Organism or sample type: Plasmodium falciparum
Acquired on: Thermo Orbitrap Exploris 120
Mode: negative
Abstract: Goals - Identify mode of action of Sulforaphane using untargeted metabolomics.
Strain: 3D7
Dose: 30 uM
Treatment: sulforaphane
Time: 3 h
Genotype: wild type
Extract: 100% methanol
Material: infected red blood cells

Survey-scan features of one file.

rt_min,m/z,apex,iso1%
5.88,239.140,5.2e5,-
5.88,221.082,4.4e5,-
5.88,207.139,1.2e5,-
5.88,277.145,1.1e5,-
5.88,496.326,6.8e4,-
5.89,392.761,1.4e5,-
5.89,241.145,7.6e4,-
5.91,405.263,9.7e4,-
5.91,254.103,6.8e4,-
5.92,221.155,6.9e5,18
5.92,237.109,1.3e5,-
5.92,235.134,8.8e4,-
5.92,705.473,7.2e4,-
5.94,381.203,5.0e5,-
5.94,295.182,1.8e5,-
5.94,307.211,1.5e5,-
5.94,390.273,8.1e4,-
5.94,302.197,8.0e4,-
5.95,220.147,1.5e5,-
5.95,210.114,9.4e4,-
5.95,250.145,7.0e4,-
5.97,367.224,3.2e5,22
5.97,180.034,2.3e5,-
5.97,111.000,1.8e5,-
5.97,756.483,9.5e4,-
5.97,802.560,7.4e4,-
5.97,277.194,6.7e4,-
5.99,235.121,5.4e5,-
5.99,306.219,5.1e5,-
5.99,495.323,2.1e5,-
5.99,391.297,1.4e5,-
5.99,267.109,1.2e5,-
5.99,189.132,1.2e5,-
5.99,361.260,9.9e4,-
5.99,236.129,9.5e4,-
5.99,585.383,7.7e4,-
6.00,105.936,2.0e5,-
6.00,393.769,1.7e5,-
6.00,87.393,1.1e5,-
6.00,883.534,7.5e4,-
6.00,189.113,7.4e4,-
6.00,793.561,7.3e4,-
6.02,808.514,5.9e5,49
6.02,801.576,2.6e5,-
6.02,862.554,2.1e5,-
6.02,859.655,2.1e5,-
6.02,196.984,2.0e5,-
6.02,816.540,1.6e5,-
6.02,829.608,1.2e5,47
6.02,833.519,1.1e5,-
6.02,90.060,1.1e5,-
6.02,311.169,8.2e4,-
6.02,418.187,8.1e4,-
6.03,835.534,7.1e5,-
6.03,784.514,6.7e5,-
6.03,699.497,4.0e5,-
6.03,265.148,3.4e5,-
6.03,820.624,1.7e5,-
6.03,642.487,1.3e5,-
6.03,859.535,1.3e5,70
6.03,840.540,1.2e5,-
6.03,260.129,7.2e4,-
6.05,850.609,7.5e5,-
6.05,863.566,6.3e5,48
6.05,616.471,5.4e5,-
6.05,877.693,2.8e5,29
6.05,901.702,2.0e5,-
6.05,84.952,1.7e5,-
6.05,768.556,1.5e5,-
6.05,869.575,1.5e5,-
6.05,728.596,9.3e4,-
6.05,874.617,6.8e4,-
6.05,849.551,6.7e4,-
6.06,872.658,4.5e5,-
6.06,777.578,3.5e5,63
6.06,726.581,3.2e5,-
6.06,751.549,3.0e5,29
6.06,389.270,2.4e5,-
6.06,94.290,2.3e5,-
6.06,849.660,2.0e5,-
6.06,759.501,1.7e5,-
6.06,885.550,1.7e5,-
6.06,239.092,1.5e5,-
6.06,763.514,1.4e5,-
6.06,239.112,1.4e5,-
6.06,794.610,1.3e5,-
6.06,382.206,1.3e5,-
6.06,805.580,1.3e5,-
6.06,87.617,1.2e5,-
6.06,899.686,1.2e5,60
6.06,199.134,9.6e4,-
6.06,145.087,9.3e4,-
6.06,236.125,9.1e4,-
6.06,199.007,8.7e4,-
6.06,214.833,8.3e4,-
6.06,209.155,8.0e4,-
6.08,91.176,4.7e5,-
6.08,842.556,3.9e5,55
6.08,785.517,3.6e5,-
6.08,269.103,3.2e5,-
6.08,789.576,2.6e5,-
6.08,192.584,2.4e5,-
6.08,796.563,2.1e5,28
6.08,205.867,2.0e5,-
6.08,325.156,1.9e5,-
6.08,213.161,1.6e5,-
6.08,328.155,1.6e5,-
6.08,292.192,1.4e5,-
6.08,887.686,1.2e5,65
6.08,724.565,8.3e4,-
6.09,834.530,7.3e5,-
6.09,749.546,6.4e5,-
6.09,845.640,4.7e5,59
6.09,84.841,4.5e5,-
6.09,701.513,3.5e5,43
6.09,868.571,2.9e5,-
6.09,617.475,2.4e5,-
6.09,272.187,2.0e5,-
6.09,860.611,1.9e5,65
6.09,700.501,1.8e5,-
6.09,817.609,1.4e5,-
6.09,783.502,1.4e5,-
6.09,116.929,1.3e5,-
6.09,132.992,1.3e5,-
6.09,723.517,1.2e5,-
6.09,637.505,7.8e4,-
6.09,194.869,7.7e4,-
6.09,876.634,7.6e4,-
6.09,209.095,7.0e4,-
6.11,761.545,6.2e5,38
6.11,137.024,4.8e5,-
6.11,792.538,4.0e5,-
6.11,237.113,3.3e5,-
6.11,845.575,2.9e5,-
6.11,97.076,2.5e5,-
6.11,203.869,2.0e5,-
6.11,97.187,1.3e5,-
6.11,307.166,1.1e5,-
6.11,317.139,8.7e4,-
6.11,701.560,6.7e4,-
6.12,386.183,3.6e5,24
6.12,674.485,3.2e5,-
6.12,861.671,3.0e5,-
6.12,588.307,2.6e5,-
6.12,671.466,2.0e5,-
6.12,832.573,1.7e5,-
6.12,82.727,1.4e5,-
6.12,697.482,1.2e5,-
6.14,185.576,7.4e5,-
6.14,81.059,7.1e5,-
6.14,248.080,5.3e5,-
6.14,717.485,5.0e5,37
6.14,82.616,4.9e5,-
6.14,790.552,3.7e5,-
6.14,793.609,3.5e5,-
6.14,81.170,2.2e5,-
6.14,194.119,2.1e5,-
6.14,241.156,1.9e5,-
6.14,871.591,1.8e5,-
6.15,227.093,7.6e5,-
6.15,494.335,6.7e5,-
6.15,540.331,6.5e5,29
6.15,582.342,6.3e5,-
6.15,663.426,4.6e5,-
6.15,526.315,4.5e5,-
6.15,771.568,4.5e5,-
6.15,568.362,3.8e5,-
6.15,199.592,3.8e5,-
6.15,570.378,3.7e5,-
6.15,129.056,3.1e5,-
6.15,129.092,2.9e5,-
6.15,285.134,1.9e5,-
6.15,632.370,1.7e5,-
6.15,723.497,1.6e5,-
6.15,229.072,1.6e5,-
6.17,214.145,7.6e5,-
6.17,162.903,7.3e5,-
6.17,275.186,7.2e5,-
6.17,226.158,6.6e5,-
6.17,157.051,6.6e5,-
6.17,228.161,5.9e5,-
6.17,201.077,5.9e5,-
6.17,503.352,5.9e5,-
6.17,542.347,5.6e5,-
6.17,903.665,5.3e5,77
6.17,254.103,5.1e5,-
6.17,623.349,5.0e5,-
6.17,127.040,4.9e5,-
6.17,187.098,4.9e5,-
6.17,205.108,4.9e5,-
6.17,464.315,4.8e5,-
6.17,210.077,4.8e5,-
6.17,171.103,4.6e5,-
6.17,213.077,4.3e5,-
6.17,570.284,4.3e5,-
6.17,173.082,4.2e5,-
6.17,437.267,4.1e5,-
6.17,173.045,4.1e5,-
6.17,199.098,4.0e5,-
6.17,517.368,3.9e5,-
6.17,667.423,3.9e5,52
6.17,546.284,3.8e5,-
6.17,152.072,3.8e5,-
6.17,758.498,3.7e5,-
6.17,241.072,3.6e5,-
6.17,302.197,3.6e5,-
6.17,164.900,3.5e5,-
6.17,217.108,3.2e5,-
6.17,436.284,3.2e5,-
6.17,183.103,3.1e5,-
6.17,518.253,3.1e5,-
6.17,233.139,3.0e5,-
6.17,435.252,2.9e5,-
6.17,299.223,2.7e5,-
6.17,215.092,2.2e5,-
6.17,243.124,2.2e5,-
6.17,622.337,2.1e5,-
6.17,273.134,2.1e5,-
6.17,257.103,2.0e5,-
6.17,448.231,1.9e5,-
6.17,127.076,1.8e5,-
6.17,143.071,1.8e5,-
6.18,440.251,4.8e5,-
6.18,409.236,4.6e5,-
6.18,298.692,4.2e5,-
6.18,231.087,3.8e5,-
6.18,370.235,3.8e5,-
6.18,812.971,3.3e5,-
6.18,203.092,3.2e5,-
6.18,688.332,3.2e5,-
6.18,467.324,2.2e5,-
6.18,170.082,1.8e5,-
6.18,224.093,1.5e5,-
6.18,93.020,1.3e5,-
6.18,241.145,1.3e5,-
6.20,577.328,5.0e5,-
6.20,625.320,4.6e5,-
6.20,254.698,4.3e5,-
6.20,515.681,4.0e5,-
6.20,121.041,3.9e5,-
6.20,634.382,3.7e5,-
6.20,514.673,3.6e5,52
6.20,87.045,3.1e5,-
6.20,297.066,3.0e5,-
6.20,378.241,2.5e5,-
6.20,970.708,2.1e5,-
6.20,417.199,1.5e5,-
6.21,501.666,4.7e5,-
6.21,1030.353,1.2e5,-
6.21,1032.369,1.1e5,-
6.21,327.181,7.9e4,-
6.23,715.470,3.2e5,-
6.23,983.720,1.9e5,52
6.23,592.347,1.3e5,-
6.23,603.343,1.3e5,-
6.23,674.485,8.0e4,-
6.23,751.548,7.9e4,-
6.24,955.689,6.1e5,56
6.24,969.705,3.6e5,-
6.24,265.148,1.3e5,-
6.24,792.596,6.9e4,80
6.26,792.537,1.1e5,-
6.27,736.493,1.2e5,-
6.27,868.571,1.1e5,52
6.27,389.135,7.8e4,-
6.29,844.572,1.6e5,-
6.29,400.253,1.5e5,-
6.29,842.557,1.4e5,48
6.29,806.556,1.0e5,-
6.29,845.640,1.0e5,-
6.29,718.530,9.8e4,-
6.29,309.171,8.9e4,-
6.29,307.166,6.9e4,-
6.30,835.590,9.5e4,-
6.30,762.508,8.2e4,-
6.30,328.155,7.9e4,-
6.30,862.554,7.7e4,-
6.30,255.224,7.0e4,-
6.32,194.869,1.3e5,-
6.32,122.025,9.6e4,-
6.32,773.533,9.1e4,-
6.32,340.045,8.2e4,-
6.32,132.868,7.5e4,-
6.32,295.182,6.8e4,-
6.33,586.328,2.0e5,38
6.33,280.236,1.5e5,-
6.33,599.305,8.6e4,-
6.33,691.458,8.3e4,-
6.33,220.147,7.5e4,-
6.33,112.052,6.6e4,-
6.35,187.109,5.5e5,-
6.35,639.445,1.3e5,-
6.35,367.224,1.2e5,-
6.35,305.249,1.1e5,-
6.35,205.832,7.4e4,-
6.37,90.010,1.2e5,-
6.37,75.010,8.2e4,-
6.38,133.992,1.0e5,-
6.38,536.236,9.3e4,-
6.38,283.256,7.8e4,-
6.38,469.340,6.9e4,-
6.40,741.527,9.6e4,-
6.40,845.575,9.2e4,-
6.40,267.233,8.3e4,-
6.41,168.067,3.7e5,-
6.41,469.278,1.1e5,-
6.41,823.583,8.6e4,-
6.41,353.200,6.9e4,-
6.43,971.710,7.8e4,-
6.43,135.971,6.7e4,-
6.46,740.524,1.8e5,-
6.46,838.560,7.4e4,60
6.46,304.236,7.3e4,-
6.46,214.833,7.0e4,-
6.49,451.347,7.1e4,-
6.50,267.146,4.7e5,-
6.50,105.936,2.5e5,-
6.50,164.035,2.0e5,-
6.50,529.242,1.5e5,33
6.50,767.544,9.9e4,-
6.50,212.835,8.1e4,-
6.50,255.088,7.3e4,-
6.52,196.867,1.2e5,-
6.52,293.196,1.2e5,-
6.52,895.624,8.2e4,-
6.53,732.529,6.8e4,-
6.55,309.129,1.4e5,-
6.55,398.183,9.1e4,-
6.58,669.456,2.8e5,47
6.58,218.123,8.5e4,-
6.58,389.204,7.1e4,-
6.62,217.119,7.6e5,-
6.62,169.098,1.8e5,-
6.62,283.256,7.8e4,-
6.62,93.020,7.4e4,-
6.64,186.056,4.5e5,-
6.66,375.188,8.7e4,-
6.66,761.358,8.4e4,-
6.67,142.066,7.6e4,-
6.67,748.525,7.4e4,-
6.69,165.041,2.9e5,-
6.69,467.110,7.1e4,-
6.72,589.328,1.7e5,-
6.72,623.268,1.2e5,39
6.72,765.528,1.0e5,-
6.75,713.327,7.9e4,-
6.81,178.051,9.4e4,-
6.84,93.021,7.0e4,-
6.85,864.569,9.6e4,-
6.85,462.246,9.6e4,-
6.87,218.103,2.7e5,-
6.87,283.256,7.7e4,-
6.87,545.124,7.4e4,-
6.88,535.121,9.5e4,-
6.90,74.991,1.6e5,-
6.94,534.117,4.0e5,-
6.96,116.928,3.1e5,-
6.97,928.563,7.3e4,-
6.99,249.055,3.1e5,10
7.02,701.392,3.9e5,35
7.02,87.009,3.9e5,-
7.02,96.970,1.8e5,-
7.02,878.507,1.1e5,-
7.02,795.433,8.1e4,-
7.02,203.834,7.6e4,-
7.04,569.265,4.5e5,36
7.04,344.182,7.5e4,-
7.04,773.486,6.7e4,-
7.05,652.339,6.5e5,34
7.05,300.135,2.4e5,20
7.05,927.560,9.8e4,-
7.07,200.002,7.4e5,8
7.08,168.050,1.0e5,-
7.08,213.124,9.6e4,-
7.08,879.511,6.7e4,-
7.10,341.146,3.1e5,-
7.14,499.252,3.8e5,28
7.14,547.317,3.0e5,-
7.14,600.300,8.4e4,-
7.16,591.344,4.3e5,-
7.16,725.327,9.8e4,76
7.16,286.079,7.3e4,-
7.17,244.130,7.0e4,-
7.19,107.934,1.2e5,-
7.19,549.306,6.8e4,-
7.20,412.220,5.2e5,-
7.20,93.034,1.2e5,-
7.20,120.012,9.4e4,-
7.22,297.041,2.9e5,-
7.22,359.125,2.4e5,-
7.22,583.252,8.6e4,-
7.22,548.321,8.0e4,-
7.22,382.173,7.1e4,-
7.23,185.082,4.1e5,9
7.25,817.512,1.0e5,-
7.25,167.058,8.5e4,-
7.25,417.199,6.8e4,-
7.26,413.224,8.8e4,-
7.26,253.086,7.5e4,-
7.28,732.529,7.6e4,-
